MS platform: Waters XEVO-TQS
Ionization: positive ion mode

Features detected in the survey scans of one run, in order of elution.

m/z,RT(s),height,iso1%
129.075,17,1.4e7,-
129.139,17,1.4e7,-
183.957,17,1.4e7,-
143.036,17,1.4e7,-
184.277,17,1.4e7,-
143.292,17,1.3e7,-
129.203,17,1.3e7,-
183.893,17,1.3e7,-
142.908,17,1.2e7,-
143.356,17,1.2e7,-
184.469,17,1.2e7,-
143.100,17,1.2e7,-
58.563,17,1.2e7,-
111.463,17,1.2e7,-
142.972,17,1.1e7,-
183.765,17,1.1e7,-
128.883,17,1.1e7,-
129.267,17,1.1e7,-
110.631,17,1.1e7,-
184.533,17,1.1e7,-
143.420,17,1.1e7,-
142.780,17,1.1e7,-
187.863,17,1.0e7,-
142.844,17,1.0e7,-
183.829,17,9.9e6,-
217.192,17,9.8e6,-
217.256,17,9.8e6,-
142.715,17,9.7e6,-
58.499,17,9.5e6,-
128.819,17,9.4e6,-
217.064,17,9.2e6,-
60.484,17,9.0e6,-
110.567,17,8.9e6,-
128.755,17,8.9e6,-
129.331,17,8.7e6,-
178.193,17,8.5e6,-
142.651,17,8.3e6,-
216.808,17,8.3e6,-
178.129,17,8.2e6,-
143.484,17,8.1e6,-
181.395,17,8.0e6,-
129.395,17,8.0e6,-
183.637,17,7.9e6,-
173.134,17,7.8e6,-
183.701,17,7.7e6,-
216.872,17,7.7e6,-
179.218,17,7.6e6,-
217.128,17,7.5e6,-
60.612,17,7.5e6,-
181.459,17,7.4e6,-
184.597,17,7.1e6,-
177.873,17,6.8e6,-
128.434,17,6.7e6,-
216.616,17,6.5e6,-
178.450,17,6.5e6,-
128.690,17,6.4e6,-
173.262,17,6.3e6,-
178.386,17,6.3e6,-
178.257,17,6.2e6,-
217.448,17,6.1e6,-
239.157,17,5.9e6,-
189.208,17,5.8e6,-
128.178,17,5.8e6,-
61.317,17,5.7e6,-
189.016,17,5.6e6,-
128.050,17,5.6e6,-
177.937,17,5.6e6,-
173.070,17,5.6e6,-
128.306,17,5.4e6,-
128.562,17,5.3e6,-
172.814,17,5.3e6,-
173.198,17,5.1e6,-
177.809,17,5.1e6,-
128.114,17,5.0e6,-
173.391,17,5.0e6,-
143.868,17,5.0e6,-
178.065,17,5.0e6,-
138.617,17,4.9e6,-
189.400,17,4.8e6,-
189.080,17,4.8e6,-
172.750,17,4.8e6,-
188.760,17,4.8e6,-
173.455,17,4.7e6,-
144.188,17,4.7e6,-
173.006,17,4.7e6,-
188.952,17,4.7e6,-
188.696,17,4.6e6,-
179.538,17,4.6e6,-
172.942,17,4.4e6,-
127.794,17,4.4e6,-
188.824,17,4.3e6,-
194.971,17,4.3e6,-
128.370,17,4.3e6,-
144.573,17,4.0e6,-
144.124,17,4.0e6,-
55.873,17,3.9e6,-
173.519,17,3.8e6,-
195.035,17,3.8e6,-
139.193,17,3.8e6,-
194.779,17,3.7e6,-
181.587,17,3.4e6,-
183.573,17,3.3e6,-
56.321,17,3.2e6,-
58.370,17,3.1e6,-
195.420,17,3.1e6,-
173.583,17,3.0e6,-
56.193,17,2.9e6,-
138.745,17,2.6e6,-
118.316,17,2.6e6,-
188.311,19,1.0e7,-
187.799,19,7.4e6,-
204.577,19,6.2e6,-
195.164,19,5.3e6,-
127.986,19,5.0e6,-
194.907,19,4.5e6,-
285.005,19,4.3e6,-
195.099,19,4.1e6,-
203.680,19,3.6e6,-
194.843,19,3.5e6,-
204.897,19,3.5e6,-
196.572,19,3.5e6,-
195.356,19,2.8e6,-
204.641,19,2.4e6,-
154.947,19,2.2e6,-
172.110,19,2.2e6,-
171.149,19,1.9e6,-
174.863,23,2.7e6,-
176.913,23,2.6e6,-
278.538,23,2.3e6,-
159.046,23,2.0e6,-
158.854,23,2.0e6,-
218.857,23,1.9e6,-
139.898,25,1.1e7,-
139.834,25,9.9e6,-
139.577,25,9.3e6,-
140.026,25,9.2e6,-
139.642,25,6.4e6,-
139.513,25,6.2e6,-
155.908,25,2.5e6,-
156.164,25,2.1e6,-
159.174,25,2.0e6,-
158.726,25,2.0e6,-
138.873,25,2.0e6,-
159.302,25,1.7e6,-
155.652,25,1.7e6,-
140.154,28,9.0e6,-
139.706,28,8.3e6,-
181.908,28,1.8e6,-
219.241,28,1.8e6,-
98.014,28,1.4e6,-
201.055,30,1.6e6,-
219.369,30,1.5e6,-
280.010,32,3.7e6,-
116.715,32,2.6e6,-
118.188,32,2.0e6,-
214.951,32,1.8e6,-
157.957,34,7.8e6,-
176.400,34,3.7e6,-
215.079,34,2.8e6,-
160.839,34,2.6e6,-
214.759,34,2.2e6,-
205.025,34,2.0e6,-
87.383,34,1.8e6,-
138.617,34,1.8e6,-
161.863,34,1.7e6,-
74.190,34,1.6e6,-
134.967,34,1.5e6,-
205.345,34,1.1e6,-
59.844,36,5.5e7,-
60.164,36,5.3e7,-
60.292,36,4.8e7,-
60.420,36,2.1e7,-
59.203,36,1.9e7,-
59.331,36,1.8e7,-
58.947,36,1.8e7,-
59.267,36,1.8e7,-
59.139,36,1.8e7,-
58.883,36,1.8e7,-
58.563,36,1.0e7,-
60.612,36,7.2e6,-
60.932,36,7.2e6,-
61.188,36,7.2e6,-
158.341,36,6.6e6,-
60.868,36,6.5e6,-
60.676,36,6.1e6,-
158.405,36,5.1e6,-
181.523,36,4.7e6,-
199.326,36,4.7e6,-
176.208,36,3.7e6,-
117.355,36,3.5e6,-
176.336,36,3.2e6,-
117.483,36,3.0e6,-
197.341,36,3.0e6,-
55.809,36,2.4e6,-
87.319,36,2.4e6,-
336.743,36,2.4e6,-
194.907,36,2.3e6,-
279.754,36,2.2e6,-
56.129,36,2.2e6,-
217.512,36,2.2e6,-
